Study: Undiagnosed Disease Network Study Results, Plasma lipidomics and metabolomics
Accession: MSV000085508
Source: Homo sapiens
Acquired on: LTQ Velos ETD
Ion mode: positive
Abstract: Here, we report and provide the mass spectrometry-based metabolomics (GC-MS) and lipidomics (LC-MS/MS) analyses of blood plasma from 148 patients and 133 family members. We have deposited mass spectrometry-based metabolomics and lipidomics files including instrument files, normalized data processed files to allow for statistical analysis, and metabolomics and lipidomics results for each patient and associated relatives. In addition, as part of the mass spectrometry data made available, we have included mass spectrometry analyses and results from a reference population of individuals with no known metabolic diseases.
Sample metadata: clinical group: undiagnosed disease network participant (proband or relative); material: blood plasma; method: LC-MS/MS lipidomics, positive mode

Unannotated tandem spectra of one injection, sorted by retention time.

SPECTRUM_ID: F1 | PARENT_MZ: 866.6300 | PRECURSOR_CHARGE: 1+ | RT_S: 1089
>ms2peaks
• 506.4028 → 44
• 523.7091 → 25
• 805.9054 → 25
• 807.7739 → 183
• 808.6691 → 999
• 828.9560 → 27
• 848.6608 → 81
//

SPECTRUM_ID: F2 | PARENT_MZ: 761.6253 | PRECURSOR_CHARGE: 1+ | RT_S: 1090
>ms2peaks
• 184.0363 → 999
• 462.8612 → 102
• 478.3082 → 92
• 502.5861 → 131
• 503.4207 → 103
• 523.2962 → 310
• 526.4025 → 126
• 545.9030 → 89
• 578.5949 → 174
• 620.6537 → 124
• 621.8740 → 97
• 634.3037 → 687
• 702.5115 → 165
• 703.6248 → 279
• 732.7137 → 294
• 743.7038 → 729
• 744.6857 → 95
• 752.1682 → 153
//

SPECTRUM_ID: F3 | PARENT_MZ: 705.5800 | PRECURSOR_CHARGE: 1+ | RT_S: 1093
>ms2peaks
• 124.9998 → 33
• 184.0733 → 999
• 185.0770 → 250
• 186.0777 → 104
//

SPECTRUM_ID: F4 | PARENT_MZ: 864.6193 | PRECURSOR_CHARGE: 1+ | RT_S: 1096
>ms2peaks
• 520.5936 → 44
• 521.4396 → 21
• 522.5567 → 58
• 539.3090 → 54
• 540.6649 → 25
• 679.6904 → 33
• 732.7820 → 49
• 733.6602 → 580
• 734.2831 → 31
• 804.8814 → 35
• 805.5534 → 24
• 806.5776 → 999
• 807.2192 → 29
• 846.6124 → 310
• 847.5745 → 35
//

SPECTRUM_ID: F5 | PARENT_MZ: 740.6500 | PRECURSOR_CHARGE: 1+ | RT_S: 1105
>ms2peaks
• 184.0457 → 999
• 185.0479 → 251
• 186.0438 → 74
• 599.6652 → 38
• 681.5704 → 28
• 710.7610 → 86
• 721.7358 → 23
• 722.7157 → 168
//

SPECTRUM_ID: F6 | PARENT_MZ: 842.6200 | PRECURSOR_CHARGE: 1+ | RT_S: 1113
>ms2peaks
• 184.0821 → 53
• 657.7078 → 25
• 782.6054 → 38
• 783.6594 → 229
• 784.6578 → 999
• 804.6614 → 990
• 805.6808 → 218
• 824.5272 → 24
//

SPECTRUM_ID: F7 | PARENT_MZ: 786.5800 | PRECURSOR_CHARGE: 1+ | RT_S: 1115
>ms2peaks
• 124.9998 → 36
• 184.0734 → 999
• 185.0770 → 389
• 186.0778 → 371
• 187.0810 → 73
• 645.4847 → 43
//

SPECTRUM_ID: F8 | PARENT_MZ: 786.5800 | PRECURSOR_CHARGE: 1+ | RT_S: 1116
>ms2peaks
• 184.0571 → 999
• 185.0504 → 386
• 186.0374 → 292
• 187.0230 → 55
• 645.5222 → 52
• 743.5026 → 65
//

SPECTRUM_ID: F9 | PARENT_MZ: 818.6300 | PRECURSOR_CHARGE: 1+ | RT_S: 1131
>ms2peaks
• 184.0356 → 999
• 656.7283 → 22
• 677.7023 → 67
• 759.5992 → 148
• 760.6167 → 988
• 780.5757 → 562
• 781.6623 → 127
• 800.7715 → 30
• 801.7258 → 46
//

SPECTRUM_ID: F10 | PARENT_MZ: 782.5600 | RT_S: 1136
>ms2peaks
• 184.0286 → 388
• 597.4848 → 27
• 598.4879 → 159
• 599.4683 → 51
• 721.7795 → 128
• 722.5531 → 999
• 723.4436 → 260
//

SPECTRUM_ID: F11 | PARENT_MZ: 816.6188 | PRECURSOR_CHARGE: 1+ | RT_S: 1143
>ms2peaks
• 184.1390 → 602
• 502.4287 → 105
• 503.5846 → 61
• 504.4160 → 154
• 505.4768 → 90
• 526.5449 → 39
• 550.5657 → 54
• 602.6005 → 42
• 631.6703 → 176
• 674.9106 → 308
• 675.6487 → 646
• 756.0628 → 46
• 757.4568 → 101
• 758.6420 → 999
• 781.5884 → 72
• 787.0118 → 51
• 798.7169 → 66
• 799.6646 → 310
//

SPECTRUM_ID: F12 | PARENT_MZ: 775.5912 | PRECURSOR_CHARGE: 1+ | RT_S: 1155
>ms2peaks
• 592.5761 → 221
• 715.9557 → 132
• 716.5886 → 999
• 717.3281 → 22
//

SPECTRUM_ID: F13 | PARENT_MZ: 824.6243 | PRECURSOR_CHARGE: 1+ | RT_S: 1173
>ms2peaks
• 184.1159 → 173
• 185.0764 → 38
• 520.4255 → 27
• 625.6599 → 44
• 639.6972 → 28
• 641.6116 → 73
• 671.6381 → 25
• 682.7068 → 47
• 683.6836 → 50
• 689.4303 → 60
• 697.2499 → 28
• 742.5612 → 52
• 764.6340 → 128
• 765.5844 → 999
• 766.7004 → 956
• 788.7864 → 26
• 806.6523 → 63
• 807.6976 → 33
//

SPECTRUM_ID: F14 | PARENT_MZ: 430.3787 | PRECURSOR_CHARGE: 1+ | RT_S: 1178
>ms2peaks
• 164.0834 → 182
• 165.0910 → 279
• 205.1226 → 58
• 387.3264 → 8
• 430.3807 → 999
//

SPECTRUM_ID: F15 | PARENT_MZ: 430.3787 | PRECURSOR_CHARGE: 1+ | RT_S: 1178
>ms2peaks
• 121.0266 → 8
• 135.9923 → 18
• 137.0808 → 8
• 163.1550 → 18
• 164.0782 → 193
• 165.0579 → 285
• 166.0270 → 25
• 177.0518 → 10
• 191.0867 → 9
• 205.0978 → 203
• 206.0654 → 8
• 219.1076 → 16
• 387.3153 → 64
• 401.3913 → 21
• 402.3741 → 13
• 411.3781 → 20
• 412.3658 → 14
• 430.3741 → 999
//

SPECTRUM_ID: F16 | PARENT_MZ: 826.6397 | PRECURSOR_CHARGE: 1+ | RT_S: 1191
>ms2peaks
• 184.1421 → 153
• 462.4656 → 41
• 464.5618 → 47
• 538.4507 → 46
• 627.8438 → 61
• 629.0133 → 47
• 632.5844 → 43
• 641.6484 → 87
• 643.6774 → 64
• 656.8912 → 39
• 714.6321 → 45
• 741.6119 → 60
• 766.6483 → 128
• 767.6735 → 716
• 768.6768 → 999
• 790.8345 → 42
• 794.6942 → 49
• 797.4547 → 72
//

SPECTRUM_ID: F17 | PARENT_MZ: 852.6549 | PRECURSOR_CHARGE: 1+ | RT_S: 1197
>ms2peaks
• 464.4573 → 194
• 526.3272 → 73
• 629.0133 → 88
• 669.5942 → 173
• 711.7924 → 69
• 735.8575 → 108
• 765.6588 → 105
• 770.7304 → 71
• 792.6819 → 252
• 793.5497 → 952
• 794.7727 → 999
• 795.6965 → 74
• 816.7096 → 85
• 817.6883 → 106
• 821.1959 → 108
• 832.7136 → 79
• 833.6937 → 158
• 834.6877 → 62
//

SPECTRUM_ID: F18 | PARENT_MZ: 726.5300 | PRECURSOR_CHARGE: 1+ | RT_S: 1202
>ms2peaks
• 266.2563 → 25
• 267.2230 → 22
• 361.2556 → 234
• 362.2605 → 352
• 363.2890 → 141
• 364.2441 → 958
• 365.2254 → 999
• 366.2288 → 328
• 707.5321 → 407
• 708.5495 → 270
//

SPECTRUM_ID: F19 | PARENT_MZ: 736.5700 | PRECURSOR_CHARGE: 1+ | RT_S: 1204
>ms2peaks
• 124.9998 → 32
• 184.0733 → 999
• 185.0769 → 251
• 186.0777 → 103
//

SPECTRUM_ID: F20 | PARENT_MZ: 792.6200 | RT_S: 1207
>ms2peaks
• 184.0322 → 224
• 651.5336 → 180
• 732.5877 → 50
• 733.5747 → 249
• 734.6192 → 999
//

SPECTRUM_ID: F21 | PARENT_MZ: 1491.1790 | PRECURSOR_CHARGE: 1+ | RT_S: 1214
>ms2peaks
• 713.6767 → 26
• 731.6445 → 547
• 732.6614 → 31
• 745.7046 → 26
• 760.6429 → 812
• 761.6372 → 46
• 774.6626 → 96
• 943.7125 → 999
• 944.6494 → 84
//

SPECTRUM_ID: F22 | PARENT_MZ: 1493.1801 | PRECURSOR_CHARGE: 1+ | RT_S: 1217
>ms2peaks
• 731.6121 → 361
• 732.6275 → 435
• 733.6046 → 225
• 745.7006 → 21
• 746.7019 → 43
• 760.6218 → 468
• 761.5787 → 722
• 762.6160 → 325
• 774.6098 → 51
• 775.6294 → 116
• 776.5826 → 41
• 943.6744 → 513
• 944.6724 → 999
• 945.7468 → 503
//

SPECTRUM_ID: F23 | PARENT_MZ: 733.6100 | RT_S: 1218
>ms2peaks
• 184.0733 → 999
• 185.0770 → 256
• 186.0777 → 101
//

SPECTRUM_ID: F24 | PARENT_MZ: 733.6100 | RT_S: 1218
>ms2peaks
• 184.0403 → 999
• 185.0575 → 276
• 186.0449 → 111
• 715.6968 → 163
//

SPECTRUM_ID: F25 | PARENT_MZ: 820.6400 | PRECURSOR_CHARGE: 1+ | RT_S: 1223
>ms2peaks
• 184.1432 → 659
• 637.6654 → 184
• 760.6741 → 39
• 761.5772 → 999
• 762.6686 → 100
• 782.6125 → 312
• 783.6390 → 59
//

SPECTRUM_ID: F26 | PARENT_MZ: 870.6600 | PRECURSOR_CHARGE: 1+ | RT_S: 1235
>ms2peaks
• 309.3026 → 33
• 810.7119 → 55
• 811.7533 → 163
• 812.7219 → 999
• 832.5928 → 735
• 833.6236 → 227
• 840.5353 → 39
• 852.5706 → 42
//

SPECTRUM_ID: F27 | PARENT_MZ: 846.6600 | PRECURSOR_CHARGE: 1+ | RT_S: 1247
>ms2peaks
• 184.0510 → 221
• 786.9112 → 25
• 787.6144 → 135
• 788.6977 → 611
• 808.6470 → 999
• 809.7241 → 230
//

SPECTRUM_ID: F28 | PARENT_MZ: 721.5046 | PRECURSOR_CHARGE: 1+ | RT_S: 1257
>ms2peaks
• 119.0313 → 67
• 134.8301 → 59
• 170.8651 → 53
• 184.0730 → 999
• 185.0766 → 150
• 212.7540 → 72
• 261.7375 → 61
• 273.9781 → 54
• 280.2997 → 377
• 281.3039 → 160
• 465.4391 → 62
• 481.2166 → 58
• 537.5022 → 70
• 543.1383 → 74
• 632.0395 → 64
• 704.0086 → 93
//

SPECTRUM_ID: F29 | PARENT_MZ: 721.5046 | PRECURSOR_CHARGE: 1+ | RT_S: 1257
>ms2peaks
• 184.0123 → 999
• 185.1030 → 74
• 186.1612 → 57
• 194.1276 → 54
• 280.3220 → 353
• 282.3187 → 126
• 417.2656 → 35
• 424.8022 → 68
• 434.3181 → 55
• 465.1025 → 64
• 567.7745 → 52
• 580.4518 → 78
• 597.6033 → 113
• 663.7084 → 40
• 677.4683 → 74
• 683.5323 → 40
• 702.7068 → 60
• 705.0237 → 48
//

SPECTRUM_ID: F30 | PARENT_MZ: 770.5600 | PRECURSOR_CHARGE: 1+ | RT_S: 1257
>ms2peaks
• 95.0853 → 34
• 119.0849 → 22
• 146.9819 → 74
• 184.0733 → 999
• 203.1806 → 27
• 341.3055 → 81
• 342.3081 → 116
• 343.3118 → 58
• 550.5523 → 35
• 587.4971 → 30
• 627.5370 → 24
• 628.5268 → 35
• 629.5417 → 201
• 671.5797 → 24
//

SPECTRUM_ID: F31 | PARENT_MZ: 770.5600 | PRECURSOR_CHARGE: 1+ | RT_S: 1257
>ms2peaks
• 184.0073 → 55
• 627.6088 → 113
• 628.5699 → 220
• 629.5550 → 999
• 711.6042 → 56
//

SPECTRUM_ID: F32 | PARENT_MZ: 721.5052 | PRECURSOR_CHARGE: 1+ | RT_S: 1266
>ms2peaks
• 124.9995 → 23
• 184.0733 → 999
• 185.0771 → 263
• 186.0777 → 159
//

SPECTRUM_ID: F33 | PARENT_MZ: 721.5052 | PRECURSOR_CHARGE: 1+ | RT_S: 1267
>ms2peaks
• 184.0336 → 999
• 185.0461 → 309
• 186.0307 → 175
• 479.4282 → 35
• 480.4046 → 47
• 481.3669 → 24
• 596.5333 → 22
• 597.5811 → 40
//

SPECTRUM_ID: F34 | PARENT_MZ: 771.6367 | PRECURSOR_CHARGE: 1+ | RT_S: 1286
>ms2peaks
• 184.0848 → 999
• 630.6357 → 39
• 710.6921 → 32
• 711.6131 → 249
• 712.6059 → 74
• 753.7020 → 125
//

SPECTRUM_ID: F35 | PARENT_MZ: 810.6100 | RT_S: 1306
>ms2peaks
• 146.9819 → 273
• 184.0733 → 999
• 361.2740 → 68
• 605.5499 → 130
• 627.5320 → 311
• 751.5233 → 194
• 810.6005 → 128
//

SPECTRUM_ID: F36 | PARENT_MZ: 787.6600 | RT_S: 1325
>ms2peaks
• 184.0910 → 999
• 185.0817 → 250
• 186.0996 → 84
• 768.7247 → 62
• 769.6857 → 133
//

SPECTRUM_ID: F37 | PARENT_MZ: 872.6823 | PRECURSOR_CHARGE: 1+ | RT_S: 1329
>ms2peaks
• 184.1004 → 30
• 309.3483 → 84
• 689.6336 → 54
• 812.8019 → 65
• 813.7621 → 188
• 814.6226 → 999
• 815.3970 → 27
• 826.5600 → 23
• 833.7513 → 93
• 834.7789 → 46
• 836.7585 → 41
• 842.4407 → 319
• 843.2122 → 144
• 855.2991 → 22
//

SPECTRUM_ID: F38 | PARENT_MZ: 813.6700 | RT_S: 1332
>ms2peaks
• 184.0284 → 999
• 185.0393 → 180
• 186.0238 → 46
• 753.6158 → 32
• 794.7047 → 136
• 795.6852 → 124
//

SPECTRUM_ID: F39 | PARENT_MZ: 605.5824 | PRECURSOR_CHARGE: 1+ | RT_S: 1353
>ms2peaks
• 299.2945 → 810
• 300.2817 → 46
• 346.3796 → 721
• 569.7724 → 60
• 570.6508 → 913
• 588.5783 → 999
//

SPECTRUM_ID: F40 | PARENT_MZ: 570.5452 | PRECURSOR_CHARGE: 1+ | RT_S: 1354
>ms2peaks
• 121.1435 → 45
• 123.0690 → 54
• 135.0450 → 109
• 137.0934 → 63
• 149.0903 → 68
• 151.1613 → 45
• 163.1269 → 34
• 172.1541 → 39
• 207.1349 → 52
• 225.1458 → 516
• 253.2824 → 35
• 254.2671 → 253
• 271.2226 → 108
• 272.2541 → 999
• 299.2264 → 403
• 328.2965 → 154
• 496.5040 → 104
• 551.5773 → 43
//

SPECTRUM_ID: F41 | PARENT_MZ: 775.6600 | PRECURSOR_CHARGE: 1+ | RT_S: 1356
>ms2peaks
• 184.0787 → 999
• 185.0415 → 183
• 186.0431 → 35
• 756.6916 → 139
• 757.7140 → 66
//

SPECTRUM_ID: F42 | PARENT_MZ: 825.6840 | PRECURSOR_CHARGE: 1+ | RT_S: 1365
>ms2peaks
• 183.9848 → 999
• 642.5664 → 24
• 764.6456 → 51
• 765.6118 → 292
• 766.5726 → 513
• 795.9141 → 39
• 796.5993 → 25
• 807.6399 → 195
//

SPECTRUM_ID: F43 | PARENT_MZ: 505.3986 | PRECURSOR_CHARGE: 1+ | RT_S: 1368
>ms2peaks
• 317.8488 → 21
• 419.6687 → 59
• 445.2656 → 32
• 447.2838 → 54
• 487.4812 → 108
• 488.5470 → 40
• 497.0287 → 999
//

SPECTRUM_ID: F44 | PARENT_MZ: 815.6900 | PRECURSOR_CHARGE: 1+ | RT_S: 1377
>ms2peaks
• 184.0383 → 999
• 185.0098 → 268
• 186.0452 → 81
• 691.6860 → 29
• 756.7544 → 20
• 796.5475 → 27
• 797.7253 → 256
//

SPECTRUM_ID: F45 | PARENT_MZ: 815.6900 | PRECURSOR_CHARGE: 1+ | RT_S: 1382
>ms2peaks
• 184.0468 → 999
• 185.0293 → 228
• 186.0666 → 61
• 796.7552 → 113
• 797.7450 → 171
//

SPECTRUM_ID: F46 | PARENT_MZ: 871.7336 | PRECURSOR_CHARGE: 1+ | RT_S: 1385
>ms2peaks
• 528.4377 → 55
• 587.5751 → 114
• 606.4265 → 45
• 631.6168 → 53
• 633.4550 → 121
• 686.6221 → 92
• 687.5818 → 120
• 688.5931 → 999
• 766.6611 → 46
• 811.7516 → 136
• 812.6188 → 694
• 813.6842 → 502
• 825.7520 → 60
• 842.7839 → 123
• 843.6061 → 64
• 852.6549 → 62
• 853.7400 → 202
• 854.6972 → 68
//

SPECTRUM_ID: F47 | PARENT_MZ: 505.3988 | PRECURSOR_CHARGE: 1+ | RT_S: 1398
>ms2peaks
• 487.4922 → 58
• 497.0136 → 999
//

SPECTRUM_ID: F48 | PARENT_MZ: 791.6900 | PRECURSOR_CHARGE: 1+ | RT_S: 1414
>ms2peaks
• 184.0741 → 999
• 185.0556 → 199
• 186.1360 → 36
• 666.7181 → 836
• 667.7027 → 607
• 772.7632 → 76
• 773.8257 → 37
//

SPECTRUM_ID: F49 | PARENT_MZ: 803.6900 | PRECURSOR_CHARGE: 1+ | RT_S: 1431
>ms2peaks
• 184.0436 → 999
• 185.0651 → 137
• 186.1405 → 27
• 784.7539 → 96
• 785.7833 → 77
• 803.6998 → 206
//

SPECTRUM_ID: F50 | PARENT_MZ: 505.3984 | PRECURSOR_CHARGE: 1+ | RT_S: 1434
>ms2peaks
• 393.1220 → 40
• 447.1457 → 66
• 487.3982 → 149
• 488.4277 → 70
• 496.7994 → 999
• 497.4148 → 300
//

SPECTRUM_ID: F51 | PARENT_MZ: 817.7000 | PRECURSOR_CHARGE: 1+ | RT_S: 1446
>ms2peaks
• 184.0538 → 999
• 185.0430 → 230
• 186.0400 → 64
• 798.7242 → 105
• 799.7635 → 183
//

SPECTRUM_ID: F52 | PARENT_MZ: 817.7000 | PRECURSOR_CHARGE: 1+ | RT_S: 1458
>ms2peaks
• 183.9847 → 999
• 184.9855 → 250
• 186.0600 → 93
• 798.8710 → 28
• 799.7042 → 227
//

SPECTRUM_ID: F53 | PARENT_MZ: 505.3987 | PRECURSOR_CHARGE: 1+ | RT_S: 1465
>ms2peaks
• 371.3183 → 28
• 384.2266 → 22
• 445.3003 → 21
• 447.2710 → 39
• 487.6648 → 67
• 488.4548 → 67
• 496.8396 → 999
• 497.5018 → 329
//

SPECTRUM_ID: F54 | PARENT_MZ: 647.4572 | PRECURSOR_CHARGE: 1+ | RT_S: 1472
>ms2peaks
• 347.1469 → 46
• 385.2383 → 75
• 441.2722 → 600
• 535.3521 → 13
• 591.4089 → 189
• 647.4662 → 999
//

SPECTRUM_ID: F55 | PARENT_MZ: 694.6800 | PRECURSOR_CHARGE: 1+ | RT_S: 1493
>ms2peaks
• 309.1396 → 73
• 339.3889 → 304
• 395.4024 → 560
• 422.4381 → 102
• 450.4292 → 85
• 537.4307 → 85
• 570.5744 → 148
• 571.7377 → 108
• 589.4470 → 72
• 609.2474 → 128
• 610.0803 → 112
• 618.6418 → 237
• 634.4866 → 101
• 635.5540 → 205
• 636.6334 → 399
• 659.6802 → 401
• 676.7317 → 999
• 677.6331 → 667
//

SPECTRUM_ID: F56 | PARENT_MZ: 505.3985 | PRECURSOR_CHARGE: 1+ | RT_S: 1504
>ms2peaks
• 444.3115 → 28
• 447.2042 → 49
• 487.3817 → 95
• 488.3203 → 56
• 497.0247 → 999
//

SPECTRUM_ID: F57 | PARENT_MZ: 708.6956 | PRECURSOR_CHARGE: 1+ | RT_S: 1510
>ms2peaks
• 439.5322 → 34
• 452.4304 → 25
• 580.4197 → 23
• 581.3958 → 69
• 582.5482 → 33
• 603.6420 → 36
• 632.6217 → 877
• 650.5847 → 999
• 651.4482 → 22
• 690.4957 → 119
• 691.3543 → 45
//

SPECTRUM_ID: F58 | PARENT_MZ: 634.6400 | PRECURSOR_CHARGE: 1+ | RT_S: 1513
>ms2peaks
• 95.0855 → 16
• 252.2686 → 58
• 253.2717 → 71
• 254.2754 → 17
• 264.2687 → 466
• 265.2721 → 630
• 266.2744 → 173
• 280.3016 → 14
• 282.2790 → 142
• 283.2826 → 177
• 284.2849 → 44
• 298.3105 → 29
• 354.3732 → 54
• 368.3887 → 44
• 369.3931 → 25
• 615.6252 → 13
• 616.6351 → 93
• 634.6483 → 999
//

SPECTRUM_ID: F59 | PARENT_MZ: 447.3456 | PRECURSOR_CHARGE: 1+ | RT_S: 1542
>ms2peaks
• 85.0626 → 332
• 86.0972 → 107
• 99.0954 → 276
• 100.1247 → 94
• 139.9971 → 24
• 141.1213 → 999
• 142.1158 → 503
• 148.9877 → 87
• 149.9749 → 41
• 167.0789 → 21
• 289.0868 → 709
• 290.1466 → 989
• 307.1793 → 210
• 308.1855 → 405
• 430.3865 → 23
//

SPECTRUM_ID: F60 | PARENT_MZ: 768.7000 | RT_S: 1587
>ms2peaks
• 467.4266 → 429
• 468.4089 → 999
• 469.3922 → 772
• 493.3931 → 259
• 494.4123 → 819
• 495.4225 → 749
• 496.4216 → 226
• 497.4424 → 205
• 521.5140 → 102
• 522.4544 → 290
• 523.4520 → 329
• 524.4575 → 104
• 525.4540 → 113
• 550.4755 → 283
• 551.4987 → 322
• 578.5262 → 369
• 579.5051 → 585
• 751.7346 → 276
//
